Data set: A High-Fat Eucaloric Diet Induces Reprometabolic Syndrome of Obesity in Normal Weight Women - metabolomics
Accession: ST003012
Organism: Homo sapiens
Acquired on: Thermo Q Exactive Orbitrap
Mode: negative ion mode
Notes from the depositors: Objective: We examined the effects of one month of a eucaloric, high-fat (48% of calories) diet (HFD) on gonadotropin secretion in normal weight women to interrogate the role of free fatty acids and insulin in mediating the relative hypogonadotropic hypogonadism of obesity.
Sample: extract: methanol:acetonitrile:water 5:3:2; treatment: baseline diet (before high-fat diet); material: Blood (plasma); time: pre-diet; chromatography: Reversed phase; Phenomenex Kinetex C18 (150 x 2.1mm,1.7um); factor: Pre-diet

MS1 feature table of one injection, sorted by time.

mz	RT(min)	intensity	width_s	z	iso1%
330.095	0.50	2.8e5	3	-	-
256.001	0.50	2.7e5	2	-	-
130.032	0.50	2.7e5	3	-	-
212.959	0.50	2.5e5	2	-	-
169.977	0.50	2.5e5	2	-	-
271.025	0.50	2.2e5	2	-	-
263.010	0.50	2.2e5	2	-	-
202.987	0.50	2.1e5	2	-	-
172.008	0.50	2.1e5	2	-	-
269.009	0.50	2.0e5	2	-	-
82.258	0.50	1.9e5	3	-	-
345.026	0.50	1.8e5	2	-	-
163.003	0.50	1.8e5	3	-	-
140.002	0.50	1.8e5	2	-	-
305.063	0.50	1.8e5	3	-	-
496.046	0.50	1.7e5	2	-	-
833.072	0.50	1.7e5	2	2	63
176.992	0.50	1.6e5	4	-	-
240.043	0.50	1.6e5	2	-	-
125.986	0.50	1.6e5	2	-	-
73.231	0.50	1.4e5	2	-	-
186.979	0.50	1.4e5	2	-	-
391.009	0.50	1.3e5	4	-	-
298.012	0.50	1.3e5	3	-	-
283.025	0.50	1.3e5	3	-	-
323.001	0.50	1.2e5	3	-	-
97.958	0.50	1.2e5	4	-	-
169.061	0.50	1.0e5	8	-	-
563.116	0.50	1.0e5	3	-	-
970.131	0.50	9.7e4	3	-	-
69.014	0.50	8.9e4	1	-	-
272.033	0.50	8.5e4	2	-	-
143.959	0.50	8.1e4	3	-	-
292.001	0.50	6.2e4	3	-	-
123.540	0.50	5.6e4	3	-	-
273.073	0.51	3.7e5	3	-	-
88.039	0.51	3.0e5	5	-	-
72.771	0.51	2.9e5	3	-	-
100.039	0.51	2.7e5	3	-	-
356.993	0.51	2.6e5	4	-	-
444.970	0.51	2.3e5	3	-	-
583.175	0.51	2.2e5	2	-	-
316.993	0.51	2.1e5	1	-	-
951.158	0.51	2.1e5	2	-	-
375.036	0.51	1.9e5	2	-	-
254.994	0.51	1.6e5	3	-	-
107.029	0.51	1.5e5	2	-	-
352.015	0.51	1.4e5	4	-	-
228.990	0.51	1.3e5	2	-	-
98.963	0.51	1.2e5	3	-	-
183.993	0.51	1.1e5	3	-	-
88.038	0.51	1.0e5	3	-	-
229.047	0.51	1.0e5	4	-	-
105.073	0.51	6.6e4	2	-	-
486.061	0.51	3.0e5	2	2	36
354.994	0.51	2.9e5	5	-	-
129.018	0.51	2.8e5	6	-	-
207.014	0.51	2.4e5	4	-	-
663.062	0.51	2.2e5	3	-	-
426.023	0.51	2.1e5	2	-	-
184.985	0.51	1.5e5	2	-	-
605.144	0.51	1.3e5	1	-	-
446.966	0.51	1.2e5	3	-	-
719.092	0.51	9.6e4	2	-	-
231.062	0.52	2.9e5	5	-	-
229.083	0.52	1.5e5	4	-	-
247.057	0.52	1.2e5	5	-	-
268.055	0.52	1.1e5	2	-	-
386.977	0.52	1.0e5	2	-	-
208.857	0.52	7.9e4	2	-	-
173.056	0.53	3.0e5	5	-	-
402.954	0.53	3.0e5	3	-	-
637.089	0.53	1.6e5	3	-	-
545.105	0.53	1.5e5	4	-	-
206.860	0.53	1.4e5	2	-	-
201.051	0.53	1.3e5	3	-	-
462.068	0.53	1.3e5	4	-	-
370.980	0.53	1.2e5	3	-	-
163.024	0.53	1.0e5	5	-	-
505.989	0.53	5.6e4	2	-	-
435.984	0.53	5.5e4	2	-	-
378.019	0.53	2.3e5	2	-	-
102.018	0.53	2.0e5	8	-	-
155.045	0.53	1.5e5	6	-	-
124.990	0.53	9.6e4	3	-	-
206.869	0.54	3.5e5	2	-	-
444.981	0.54	3.4e5	2	-	-
168.835	0.54	2.5e5	2	-	-
172.829	0.54	2.2e5	3	-	-
411.031	0.54	2.0e5	2	-	-
351.977	0.54	1.6e5	4	-	-
131.001	0.54	1.5e5	5	-	-
476.084	0.54	1.4e5	3	-	-
176.935	0.54	1.4e5	2	-	-
154.898	0.54	1.3e5	3	-	-
420.927	0.54	1.3e5	2	-	-
172.027	0.54	1.2e5	4	-	-
772.009	0.54	1.1e5	2	-	-
98.973	0.54	1.0e5	5	-	-
404.951	0.54	1.0e5	4	-	-
367.005	0.54	9.6e4	2	-	-
126.030	0.54	8.7e4	6	-	-
161.893	0.54	8.5e4	55	-	-
154.918	0.54	6.7e4	4	-	-
388.974	0.54	6.4e4	2	-	-
170.056	0.54	5.4e4	4	-	-
208.867	0.54	2.3e5	2	-	-
227.984	0.54	1.6e5	3	-	-
194.946	0.54	1.6e5	2	-	-
140.045	0.54	1.6e5	6	-	-
174.946	0.54	1.5e5	3	-	-
161.011	0.54	1.4e5	5	-	-
156.983	0.54	1.2e5	3	-	-
445.979	0.54	1.2e5	2	-	-
386.989	0.54	9.7e4	2	-	-
182.861	0.54	7.5e4	3	-	-
188.023	0.54	6.6e4	3	-	-
358.980	0.55	1.8e5	2	-	-
479.946	0.55	1.4e5	2	-	-
149.011	0.55	1.1e5	4	-	-
489.491	0.55	1.0e5	2	-	-
275.481	0.55	9.0e4	2	-	-
395.967	0.55	9.0e4	2	-	-
441.972	0.55	7.9e4	3	-	-
156.040	0.55	7.0e4	3	-	-
85.999	0.55	3.7e5	3	-	-
274.105	0.55	3.5e5	3	-	-
111.019	0.55	3.3e5	9	-	-
125.034	0.55	3.1e5	9	-	-
108.918	0.55	3.0e5	3	-	-
74.939	0.55	2.6e5	3	-	-
464.986	0.55	2.4e5	2	1	25
256.016	0.55	2.3e5	4	-	-
368.985	0.55	2.2e5	4	-	-
106.921	0.55	2.1e5	3	-	-
327.486	0.55	2.1e5	2	-	-
217.083	0.55	2.1e5	4	-	-
331.481	0.55	2.0e5	3	-	-
152.046	0.55	1.8e5	7	-	-
161.841	0.55	1.6e5	2	-	-
209.030	0.55	1.4e5	5	-	-
159.844	0.55	1.4e5	2	-	-
252.974	0.55	1.3e5	3	-	-
353.987	0.55	1.2e5	2	-	-
437.486	0.55	1.1e5	2	-	-
422.480	0.55	9.7e4	2	-	-
179.860	0.55	8.6e4	3	-	-
332.479	0.55	8.5e4	2	-	-
210.931	0.55	8.3e4	3	-	-
176.858	0.55	7.0e4	3	-	-
189.051	0.55	6.3e4	3	-	-
176.022	0.55	6.1e4	3	-	-
106.013	0.55	6.1e4	3	-	-
330.482	0.56	3.8e5	2	-	-
477.950	0.56	3.8e5	3	-	-
328.485	0.56	3.7e5	2	-	-
123.948	0.56	3.7e5	3	-	-
355.985	0.56	3.5e5	3	-	-
299.986	0.56	3.4e5	3	-	-
342.987	0.56	3.0e5	4	-	-
409.986	0.56	2.6e5	2	-	-
460.993	0.56	2.2e5	3	-	-
164.835	0.56	1.9e5	2	-	-
185.949	0.56	1.8e5	4	-	-
91.965	0.56	1.8e5	3	-	-
357.982	0.56	1.7e5	2	-	-
490.489	0.56	1.6e5	2	-	-
208.934	0.56	1.6e5	2	-	-
382.486	0.56	1.5e5	2	-	-
383.485	0.56	1.5e5	2	-	-
340.001	0.56	1.5e5	3	-	-
200.973	0.56	1.4e5	3	-	-
381.487	0.56	1.3e5	2	-	-
116.003	0.56	1.2e5	4	-	-
411.984	0.56	1.2e5	2	-	-
760.952	0.56	1.2e5	3	-	-
180.498	0.56	1.1e5	4	-	-
193.035	0.56	1.1e5	3	-	-
110.916	0.56	1.0e5	2	-	-
149.045	0.56	9.7e4	4	-	-
222.010	0.56	9.0e4	2	-	-
178.949	0.56	7.9e4	3	-	-
487.975	0.56	7.8e4	2	-	-
169.006	0.56	7.6e4	3	-	-
435.490	0.56	7.3e4	2	-	-
308.099	0.56	5.5e4	1	-	-
202.038	0.56	4.7e4	2	-	-
303.013	0.56	4.6e4	2	-	-
354.986	0.56	3.7e5	2	-	-
160.061	0.56	3.4e5	3	-	-
305.977	0.56	2.3e5	2	-	-
147.029	0.56	2.2e5	5	-	-
415.948	0.56	2.2e5	2	-	-
290.993	0.56	1.9e5	4	-	-
463.988	0.56	1.8e5	2	-	-
180.859	0.56	1.7e5	4	-	-
461.992	0.56	1.6e5	2	-	-
408.987	0.56	1.5e5	2	-	-
369.983	0.56	1.5e5	3	-	-
201.802	0.56	1.5e5	3	-	-
432.976	0.56	1.4e5	3	-	-
491.488	0.56	1.4e5	2	-	-
515.992	0.56	1.3e5	2	-	-
151.873	0.56	1.3e5	3	-	-
384.484	0.56	1.2e5	2	-	-
375.985	0.56	1.2e5	3	-	-
156.924	0.56	1.2e5	4	-	-
434.972	0.56	1.2e5	2	-	-
485.979	0.56	1.1e5	2	-	-
178.858	0.56	1.1e5	3	-	-
517.990	0.56	1.1e5	3	-	-
138.030	0.56	1.0e5	6	-	-
447.983	0.56	1.0e5	2	-	-
190.892	0.56	1.0e5	2	-	-
302.982	0.56	1.0e5	2	-	-
174.860	0.56	9.7e4	4	-	-
158.846	0.56	9.4e4	1	-	-
513.995	0.56	8.8e4	2	-	-
171.003	0.56	8.4e4	2	-	-
421.481	0.56	8.4e4	2	-	-
189.040	0.56	8.1e4	2	-	-
417.947	0.56	7.9e4	2	-	-
725.978	0.56	7.8e4	2	-	-
166.061	0.56	7.6e4	5	-	-
488.493	0.56	7.4e4	2	-	-
420.482	0.56	6.3e4	2	-	-
175.839	0.56	5.9e4	2	-	-
182.056	0.56	5.9e4	4	-	-
117.029	0.56	5.6e4	5	-	-
153.029	0.56	5.2e4	4	-	-
284.993	0.56	4.7e4	2	-	-
128.891	0.57	3.7e5	2	1	16
182.031	0.57	1.9e5	2	-	-
156.865	0.57	1.8e5	3	-	-
286.026	0.57	1.6e5	3	-	-
167.996	0.57	1.5e5	3	-	-
140.010	0.57	1.2e5	1	-	-
224.007	0.57	1.1e5	3	-	-
177.859	0.57	1.1e5	4	-	-
168.831	0.57	1.1e5	2	-	-
118.000	0.57	7.7e4	2	-	-
173.842	0.57	6.2e4	1	-	-
157.862	0.58	2.5e5	3	-	-
195.050	0.58	2.5e5	3	-	-
130.050	0.58	2.3e5	3	-	-
132.885	0.58	2.0e5	2	-	-
165.040	0.58	1.8e5	3	-	-
200.931	0.58	1.5e5	2	-	-
96.921	0.58	1.4e5	3	-	-
198.934	0.58	9.9e4	2	-	-
366.985	0.58	8.2e4	2	-	-
122.974	0.58	7.5e4	2	-	-
192.889	0.58	7.4e4	2	-	-
322.002	0.58	6.9e4	1	-	-
204.994	0.58	3.3e5	1	-	-
548.000	0.58	3.2e5	1	-	-
199.010	0.58	2.9e5	2	-	-
206.031	0.58	2.4e5	2	-	-
154.868	0.58	2.4e5	3	-	-
112.998	0.58	2.4e5	2	-	-
203.103	0.58	2.3e5	2	-	-
124.014	0.58	2.2e5	2	-	-
724.975	0.58	2.0e5	3	-	-
167.833	0.58	1.7e5	2	-	-
176.836	0.58	1.6e5	2	-	-
403.951	0.58	1.5e5	3	-	-
463.954	0.58	1.2e5	2	-	-
181.000	0.58	1.2e5	3	-	-
96.019	0.58	1.0e5	3	-	-
139.025	0.58	1.0e5	2	-	-
335.982	0.58	1.0e5	2	-	-
139.050	0.58	9.4e4	5	-	-
762.949	0.58	8.9e4	2	-	-
710.979	0.58	8.0e4	2	-	-
726.973	0.58	7.6e4	2	-	-
99.006	0.58	7.3e4	6	-	-
693.005	0.58	5.2e4	4	-	-
215.010	0.58	5.0e4	2	-	-
137.873	0.59	3.5e5	1	-	-
91.002	0.59	3.4e5	2	-	-
69.008	0.59	3.4e5	4	-	-
122.035	0.59	3.2e5	7	-	-
187.041	0.59	3.1e5	1	-	-
296.038	0.59	3.1e5	2	-	-
266.947	0.59	2.8e5	2	-	-
99.924	0.59	2.6e5	1	-	-
139.870	0.59	2.3e5	1	-	-
108.019	0.59	2.2e5	6	-	-
244.968	0.59	2.2e5	1	-	-
226.976	0.59	2.1e5	5	-	-
187.009	0.59	2.0e5	1	-	-
155.951	0.59	2.0e5	1	-	-
201.025	0.59	1.8e5	2	-	-
96.008	0.59	1.6e5	10	-	-
173.962	0.59	1.6e5	1	-	-
234.976	0.59	1.5e5	2	-	-
134.035	0.59	1.5e5	5	-	-
688.998	0.59	1.3e5	5	1	59
139.001	0.59	1.3e5	1	-	-
110.023	0.59	1.3e5	2	-	-
217.003	0.59	1.3e5	1	-	-
172.946	0.59	1.3e5	2	-	-
125.000	0.59	1.3e5	1	-	-
264.998	0.59	1.2e5	1	-	-
123.019	0.59	1.2e5	10	-	-
144.029	0.59	1.1e5	7	-	-
549.998	0.59	1.1e5	1	-	-
121.013	0.59	1.0e5	2	-	-
150.887	0.59	9.2e4	3	-	-
97.003	0.59	9.1e4	6	-	-
112.014	0.59	9.1e4	2	-	-
189.988	0.59	8.6e4	2	-	-
213.879	0.59	8.6e4	2	-	-
189.087	0.59	8.0e4	2	-	-
152.883	0.59	7.8e4	1	-	-
184.942	0.59	7.8e4	4	-	-
119.024	0.59	7.6e4	5	-	-
152.936	0.59	7.5e4	2	-	-
169.951	0.59	7.1e4	1	-	-
441.925	0.59	7.1e4	3	-	-
126.018	0.59	7.1e4	4	-	-
151.006	0.59	6.4e4	2	-	-
65.997	0.59	5.8e4	2	-	-
120.019	0.59	5.8e4	5	-	-
293.992	0.59	5.7e4	3	-	-
142.025	0.59	5.1e4	3	-	-
84.019	0.59	4.9e4	4	-	-
134.046	0.59	4.8e4	1	-	-
114.030	0.59	4.4e4	3	-	-
76.003	0.59	3.9e4	5	-	-
126.055	0.59	3.6e4	2	-	-
84.008	0.59	3.3e5	8	-	-
146.982	0.59	3.0e5	1	-	-
98.965	0.59	3.0e5	2	-	-
107.024	0.59	3.0e5	4	-	-
150.889	0.59	2.9e5	2	-	-
137.891	0.59	2.9e5	2	-	-
73.028	0.59	2.7e5	2	-	-
112.984	0.59	2.5e5	2	-	-
260.024	0.59	1.8e5	1	-	-
148.051	0.59	1.5e5	8	-	-
129.029	0.59	1.5e5	8	-	-
165.004	0.59	1.4e5	1	-	-
143.045	0.59	1.2e5	7	-	-
118.898	0.59	1.2e5	2	-	-
128.045	0.59	1.1e5	2	-	-
235.974	0.59	9.9e4	1	-	-
198.028	0.59	9.8e4	1	-	-
142.050	0.59	9.7e4	2	-	-
172.993	0.59	9.3e4	2	-	-
143.070	0.59	8.9e4	5	-	-
127.014	0.59	8.8e4	6	-	-
215.936	0.59	8.7e4	1	-	-
443.921	0.59	8.6e4	2	-	-
112.039	0.59	8.3e4	6	-	-
152.886	0.59	7.1e4	1	-	-
138.889	0.59	5.6e4	4	-	-
80.024	0.59	5.4e4	2	-	-
221.958	0.59	4.3e4	2	-	-
318.016	0.59	4.1e4	4	-	-
321.966	0.60	2.6e5	3	-	-
177.033	0.60	2.2e5	1	-	-
181.050	0.60	2.0e5	2	-	-
144.011	0.60	1.0e5	2	-	-
194.045	0.60	9.4e4	1	-	-
323.963	0.60	9.2e4	3	-	-
100.021	0.60	6.2e4	2	-	-
71.049	0.60	4.5e4	2	-	-
124.039	0.60	4.1e4	2	-	-
343.011	0.60	2.9e4	3	-	-
172.957	0.61	3.4e5	2	-	-
194.905	0.61	2.3e5	2	-	-
160.892	0.61	1.2e5	57	-	-
150.022	0.61	1.0e5	2	-	-
100.984	0.61	9.4e4	2	-	-
244.998	0.61	7.6e4	2	-	-
383.967	0.61	6.7e4	3	-	-
84.950	0.61	5.2e4	3	-	-
154.946	0.61	4.3e4	2	-	-
96.983	0.61	2.5e4	2	-	-
121.028	0.62	3.0e5	4	-	-
96.976	0.62	9.0e4	3	-	-
262.014	0.62	8.8e4	2	-	-
258.987	0.62	3.2e4	2	-	-
203.020	0.62	3.8e5	2	-	-
167.043	0.62	3.2e5	3	-	-
181.965	0.62	1.9e5	1	-	-
249.021	0.62	1.3e5	2	-	-
411.004	0.62	1.1e5	2	-	-
79.956	0.62	9.9e4	2	-	-
214.048	0.62	7.8e4	2	-	-
114.038	0.62	2.7e4	2	-	-
292.059	0.63	1.4e5	2	-	-
205.017	0.63	1.1e5	2	-	-
243.039	0.63	1.1e5	2	-	-
313.113	0.64	3.4e5	2	-	-
213.017	0.64	3.3e5	2	-	-
323.110	0.64	2.9e5	2	-	-
120.011	0.64	2.0e5	2	-	-
146.058	0.64	1.9e5	2	-	-
